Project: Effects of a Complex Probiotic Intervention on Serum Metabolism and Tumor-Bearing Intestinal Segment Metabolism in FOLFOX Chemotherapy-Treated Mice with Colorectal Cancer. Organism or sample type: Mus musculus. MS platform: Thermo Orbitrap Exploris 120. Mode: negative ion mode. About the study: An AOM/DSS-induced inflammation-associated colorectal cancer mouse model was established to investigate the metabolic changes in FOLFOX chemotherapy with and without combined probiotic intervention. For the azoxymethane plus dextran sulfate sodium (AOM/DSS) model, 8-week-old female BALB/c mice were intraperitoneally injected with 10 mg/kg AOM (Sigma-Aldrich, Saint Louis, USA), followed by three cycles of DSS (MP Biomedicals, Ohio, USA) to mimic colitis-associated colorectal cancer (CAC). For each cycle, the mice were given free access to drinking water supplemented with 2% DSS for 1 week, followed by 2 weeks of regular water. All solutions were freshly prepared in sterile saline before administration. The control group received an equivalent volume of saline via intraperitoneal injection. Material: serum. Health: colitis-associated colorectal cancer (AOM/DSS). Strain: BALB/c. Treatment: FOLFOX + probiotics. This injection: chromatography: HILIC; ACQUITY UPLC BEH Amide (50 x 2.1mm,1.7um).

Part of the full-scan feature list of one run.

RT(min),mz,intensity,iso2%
1.99,904.563,6.9e5,-
1.99,305.046,6.3e5,-
1.99,598.371,5.7e5,-
1.99,135.031,4.9e5,-
1.99,999.636,4.7e5,-
1.99,1025.560,4.7e5,-
1.99,211.108,4.3e5,-
1.99,210.016,3.4e5,-
1.99,822.376,3.3e5,-
1.99,248.091,2.8e5,-
1.99,116.854,2.7e5,-
1.99,300.065,2.4e5,-
2.01,636.346,1.7e6,-
2.01,1052.648,1.3e6,-
2.01,84.712,8.1e5,-
2.01,630.327,7.7e5,-
2.01,98.024,7.2e5,-
2.01,559.327,5.5e5,-
2.01,297.242,5.2e5,-
2.01,1035.657,4.6e5,-
2.01,712.335,4.2e5,-
2.01,158.081,3.8e5,-
2.01,109.040,3.7e5,-
2.01,568.392,3.6e5,-
2.01,244.082,2.7e5,-
2.02,498.261,1.8e6,-
2.02,748.386,1.8e6,-
2.02,973.620,1.8e6,-
2.02,394.102,1.7e6,-
2.02,825.398,1.4e6,-
2.02,566.381,1.1e6,-
2.02,1030.482,1.1e6,-
2.02,253.216,6.6e5,-
2.02,201.025,3.8e5,-
2.02,194.048,3.4e5,-
2.02,94.980,2.9e5,-
2.02,295.227,2.9e5,-
2.02,468.101,2.3e5,-
2.02,241.216,2.1e5,-
2.02,305.247,1.9e5,-
2.03,971.606,2.0e6,-
2.03,303.049,1.6e6,-
2.03,746.370,8.4e5,-
2.03,151.061,7.0e5,-
2.03,628.308,6.0e5,-
2.03,462.255,4.9e5,-
2.03,461.749,3.0e5,-
2.03,516.282,2.6e5,-
2.03,451.089,2.4e5,-
2.03,864.573,2.2e5,-
2.03,269.211,2.1e5,-
2.03,179.988,1.5e5,-
2.04,330.068,1.7e6,-
2.04,947.606,1.6e6,-
2.04,526.313,1.6e6,-
2.04,357.104,1.5e6,-
2.04,249.078,1.1e6,-
2.04,570.339,9.8e5,-
2.04,582.341,6.2e5,-
2.04,604.309,5.9e5,-
2.04,571.129,3.7e5,-
2.04,696.368,3.1e5,-
2.04,734.373,2.9e5,-
2.04,289.036,2.5e5,-
2.04,341.005,2.1e5,-
2.04,247.062,1.9e5,-
2.05,905.560,1.1e6,-
2.05,379.086,7.2e5,-
2.05,564.290,6.7e5,-
2.05,474.261,6.1e5,-
2.05,510.235,5.5e5,-
2.05,466.327,5.5e5,-
2.05,395.060,5.4e5,-
2.05,365.090,4.8e5,-
2.05,277.023,4.4e5,-
2.05,656.355,3.8e5,-
2.05,617.272,3.3e5,-
2.05,325.031,3.1e5,-
2.05,352.050,3.0e5,-
2.05,223.038,2.7e5,-
2.05,257.238,1.4e5,-
2.06,537.254,1.0e6,-
2.06,610.370,7.9e5,-
2.06,553.228,7.3e5,-
2.06,291.056,6.8e5,-
2.06,368.023,3.5e5,-
2.06,632.354,3.4e5,-
2.06,462.757,3.2e5,-
2.06,252.979,2.0e5,-
2.06,269.978,1.1e5,-
2.06,615.277,1.1e5,-
2.06,326.004,1.0e5,-
2.07,307.033,2.0e6,-
2.07,507.222,1.7e6,-
2.07,923.501,1.7e6,-
2.07,925.516,1.6e6,-
2.07,901.541,1.0e6,22
2.07,179.055,8.4e5,-
2.07,71.013,8.3e5,-
2.07,190.051,6.3e5,-
2.07,461.247,5.7e5,-
2.07,313.118,4.5e5,-
2.07,270.974,4.3e5,-
2.07,874.615,3.2e5,-
2.07,174.001,2.4e5,-
2.07,162.956,2.1e5,-
2.07,189.054,1.7e5,-
2.07,922.614,1.7e5,-
2.07,189.975,1.1e5,-
2.08,197.807,1.4e6,-
2.08,115.020,1.4e6,-
2.08,195.810,1.3e6,-
2.08,199.804,7.3e5,-
2.08,791.588,6.4e5,-
2.08,114.024,4.2e5,-
2.08,846.582,4.1e5,-
2.08,672.349,4.1e5,-
2.08,899.503,3.0e5,-
2.08,279.039,2.9e5,-
2.08,642.340,2.3e5,-
2.08,899.616,2.0e5,-
2.08,925.746,1.8e5,-
2.08,448.179,1.7e5,-
2.08,162.939,1.7e5,-
2.09,438.297,6.6e5,-
2.09,894.583,3.5e5,-
2.09,146.982,2.7e5,-
2.09,288.985,2.3e5,-
2.09,848.596,2.2e5,-
2.09,397.071,2.0e5,-
2.09,898.615,2.0e5,-
2.11,377.195,2.0e6,-
2.11,475.213,2.3e5,-
2.11,622.335,1.2e5,-
2.11,233.154,1.1e5,-
2.11,624.349,9.5e4,-
2.12,618.340,2.3e5,-
2.12,112.051,1.4e5,-
2.12,648.349,1.4e5,-
2.12,261.045,1.0e5,-
2.12,99.008,1.0e5,-
2.13,187.048,1.8e6,-
2.13,540.271,7.7e5,-
2.13,816.572,3.3e5,-
2.13,389.289,1.6e5,-
2.13,125.899,1.1e5,-
2.13,91.031,1.0e5,-
2.13,273.170,9.5e4,-
2.13,131.034,9.4e4,-
2.13,211.946,8.9e4,-
2.13,594.338,8.8e4,-
2.13,97.040,8.6e4,-
2.13,253.030,6.8e4,-
2.14,141.016,9.3e5,-
2.14,249.078,5.8e5,-
2.14,628.381,3.3e5,-
2.14,844.605,2.3e5,-
2.14,248.081,1.7e5,-
2.14,269.211,1.2e5,-
2.14,271.191,1.2e5,-
2.14,300.065,1.1e5,-
2.14,840.574,9.7e4,-
2.14,275.056,8.6e4,-
2.14,285.270,8.5e4,-
2.14,124.040,6.9e4,-
2.14,173.008,6.8e4,-
2.14,789.609,6.3e4,-
2.14,270.251,5.8e4,-
2.15,598.370,1.1e6,-
2.15,131.071,6.0e5,-
2.15,868.603,1.7e5,-
2.15,762.581,1.6e5,-
2.15,158.060,1.4e5,-
2.15,892.604,1.2e5,-
2.15,626.344,1.1e5,-
2.15,256.093,1.0e5,-
2.15,171.102,6.2e4,-
2.16,155.009,5.6e5,-
2.16,222.076,3.6e5,-
2.16,111.019,3.3e5,-
2.16,516.272,2.7e5,-
2.16,239.986,1.9e5,-
2.16,291.039,1.8e5,-
2.16,216.980,1.6e5,-
2.16,269.053,1.6e5,-
2.16,417.321,1.3e5,-
2.17,231.027,5.8e5,-
2.17,296.072,4.0e5,-
2.17,193.071,1.7e5,-
2.17,225.926,1.6e5,-
2.17,622.370,1.5e5,-
2.17,619.456,1.5e5,-
2.17,642.396,1.4e5,-
2.17,116.928,1.4e5,-
2.17,281.175,1.0e5,-
2.17,204.066,9.3e4,-
2.17,684.101,4.6e4,-
2.18,349.080,1.7e6,-
2.18,607.346,1.4e6,-
2.18,626.401,5.6e5,-
